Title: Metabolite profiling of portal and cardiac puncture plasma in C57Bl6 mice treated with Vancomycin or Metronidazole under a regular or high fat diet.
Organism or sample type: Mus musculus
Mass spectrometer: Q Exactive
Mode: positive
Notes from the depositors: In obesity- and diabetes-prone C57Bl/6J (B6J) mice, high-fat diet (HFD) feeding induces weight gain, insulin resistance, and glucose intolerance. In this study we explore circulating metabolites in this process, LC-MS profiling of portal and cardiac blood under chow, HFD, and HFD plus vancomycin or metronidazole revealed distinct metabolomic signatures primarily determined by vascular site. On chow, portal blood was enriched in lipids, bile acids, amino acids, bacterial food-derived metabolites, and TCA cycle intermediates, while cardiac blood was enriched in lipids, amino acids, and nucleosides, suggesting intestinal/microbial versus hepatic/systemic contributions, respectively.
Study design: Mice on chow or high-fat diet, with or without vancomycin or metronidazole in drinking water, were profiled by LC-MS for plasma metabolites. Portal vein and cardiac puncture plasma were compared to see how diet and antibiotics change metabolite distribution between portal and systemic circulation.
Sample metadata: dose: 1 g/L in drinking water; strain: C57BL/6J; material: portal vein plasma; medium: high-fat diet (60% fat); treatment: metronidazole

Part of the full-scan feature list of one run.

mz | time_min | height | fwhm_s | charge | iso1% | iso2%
186.221 | 4.65 | 3.4e5 | 8 | - | - | -
536.387 | 4.65 | 3.0e5 | 3 | 2 | 60 | -
168.065 | 4.65 | 2.6e5 | 4 | - | - | -
214.084 | 4.65 | 2.2e5 | 2 | - | - | -
594.428 | 4.65 | 1.9e5 | 6 | 2 | 53 | -
507.366 | 4.65 | 1.9e5 | 4 | 2 | 61 | -
262.178 | 4.66 | 5.5e5 | 13 | - | - | -
261.089 | 4.66 | 3.8e5 | 24 | - | - | -
259.073 | 4.67 | 2.2e5 | 6 | - | - | -
496.269 | 4.67 | 6.1e5 | 4 | 1 | 30 | -
538.277 | 4.67 | 1.1e6 | 4 | 1 | 32 | -
483.294 | 4.67 | 2.5e5 | 2 | - | - | -
232.099 | 4.67 | 2.1e5 | 3 | - | - | -
478.259 | 4.67 | 1.8e5 | 2 | - | - | -
515.312 | 4.68 | 4.3e5 | 2 | 1 | 40 | -
532.310 | 4.68 | 2.9e5 | 3 | - | - | -
497.301 | 4.68 | 2.7e5 | 2 | - | - | -
517.327 | 4.68 | 1.9e6 | 3 | 1 | 37 | -
126.021 | 4.68 | 1.6e6 | 2 | - | - | -
514.280 | 4.68 | 9.8e5 | 3 | 1 | 46 | -
500.300 | 4.68 | 9.1e5 | 3 | 1 | 42 | -
226.036 | 4.68 | 4.8e5 | 3 | - | - | -
282.277 | 4.68 | 3.6e5 | 2 | - | - | -
339.287 | 4.68 | 3.4e5 | 2 | - | - | -
450.264 | 4.68 | 2.1e5 | 1 | - | - | -
466.287 | 4.68 | 1.9e5 | 1 | - | - | -
168.031 | 4.69 | 9.6e5 | 2 | - | - | -
482.290 | 4.69 | 6.7e5 | 3 | - | - | -
159.967 | 4.69 | 2.2e5 | 1 | - | - | -
594.308 | 4.70 | 1.8e6 | 2 | 1 | 49 | -
465.283 | 4.70 | 1.4e6 | 3 | - | - | -
531.307 | 4.70 | 1.4e6 | 3 | - | - | -
558.287 | 4.70 | 5.4e5 | 2 | - | - | -
536.320 | 4.70 | 5.1e5 | 2 | - | - | -
337.271 | 4.70 | 4.7e5 | 2 | - | - | -
83.016 | 4.71 | 7.1e5 | 2 | - | - | -
408.253 | 4.72 | 7.2e5 | 2 | - | - | -
159.038 | 4.72 | 1.8e6 | 7 | - | - | -
160.028 | 4.72 | 4.4e5 | 4 | - | - | -
561.353 | 4.72 | 2.5e6 | 3 | 1 | 32 | -
204.048 | 4.72 | 1.0e6 | 1 | - | - | -
157.027 | 4.73 | 1.9e6 | 2 | - | - | -
284.205 | 4.73 | 4.4e5 | 3 | - | - | -
697.203 | 4.74 | 9.9e5 | 3 | - | - | -
139.053 | 4.74 | 8.1e5 | 2 | - | - | -
295.166 | 4.74 | 1.1e6 | 4 | - | - | -
250.109 | 4.75 | 1.6e6 | 2 | - | - | -
159.968 | 4.75 | 1.1e6 | 4 | - | - | -
239.147 | 4.76 | 2.1e6 | 14 | - | - | -
161.026 | 4.76 | 9.1e5 | 1 | - | - | -
101.003 | 4.77 | 1.6e6 | 4 | - | - | -
256.174 | 4.77 | 9.8e5 | 4 | - | - | -
159.909 | 4.77 | 3.8e5 | 2 | - | - | -
160.033 | 4.78 | 1.5e6 | 6 | - | - | -
218.047 | 4.79 | 1.0e6 | 2 | - | - | -
284.204 | 4.79 | 4.6e5 | 3 | - | - | -
83.016 | 4.79 | 9.2e5 | 1 | - | - | -
157.041 | 4.80 | 2.2e6 | 2 | - | - | -
408.235 | 4.80 | 5.4e5 | 4 | - | - | -
240.179 | 4.80 | 5.2e5 | 5 | - | - | -
168.064 | 4.82 | 7.2e5 | 6 | - | - | -
391.099 | 4.82 | 8.8e5 | 2 | - | - | -
83.016 | 4.82 | 4.7e5 | 4 | - | - | -
160.028 | 4.82 | 3.1e5 | 8 | - | - | -
157.041 | 4.83 | 1.6e6 | 2 | - | - | -
533.210 | 4.83 | 4.4e5 | 2 | - | - | -
159.969 | 4.84 | 9.0e5 | 9 | - | - | -
151.060 | 4.84 | 4.1e5 | 5 | - | - | -
616.170 | 4.84 | 9.8e5 | 2 | - | - | -
159.909 | 4.84 | 3.1e5 | 4 | - | - | -
151.096 | 4.84 | 3.2e5 | 2 | - | - | -
188.102 | 4.85 | 1.3e6 | 5 | - | - | -
157.028 | 4.85 | 1.1e6 | 3 | - | - | -
639.886 | 4.85 | 7.1e5 | 10 | - | - | -
533.201 | 4.86 | 3.0e5 | 1 | - | - | -
408.243 | 4.87 | 3.3e5 | 2 | - | - | -
639.873 | 4.88 | 4.0e5 | 5 | - | - | -
168.065 | 4.88 | 2.3e5 | 2 | - | - | -
83.016 | 4.90 | 2.4e5 | 3 | - | - | -
386.144 | 4.91 | 5.5e5 | 4 | - | - | -
163.059 | 4.91 | 1.6e6 | 10 | - | - | -
271.090 | 4.92 | 8.0e5 | 5 | - | - | -
151.061 | 4.92 | 1.8e5 | 2 | - | - | -
535.318 | 4.94 | 8.4e5 | 3 | - | - | -
145.049 | 4.96 | 2.7e6 | 10 | - | - | -
536.321 | 4.96 | 2.7e5 | 1 | - | - | -
85.028 | 4.96 | 1.9e6 | 10 | - | - | -
538.278 | 4.96 | 1.6e6 | 4 | 1 | 31 | -
366.099 | 4.96 | 3.8e5 | 3 | - | - | -
162.075 | 4.97 | 6.1e5 | 6 | - | - | -
101.003 | 4.97 | 3.4e5 | 4 | - | - | -
159.966 | 4.97 | 2.7e5 | 3 | - | - | -
609.933 | 4.97 | 3.2e5 | 2 | - | - | -
136.039 | 4.98 | 8.9e5 | 2 | - | - | -
383.113 | 4.98 | 3.5e5 | 2 | - | - | -
109.028 | 4.98 | 3.1e5 | 3 | - | - | -
219.025 | 4.98 | 2.7e5 | 2 | - | - | -
275.991 | 4.98 | 2.6e5 | 3 | - | - | -
177.065 | 4.98 | 1.6e5 | 4 | - | - | -
127.038 | 4.98 | 1.4e6 | 8 | - | - | -
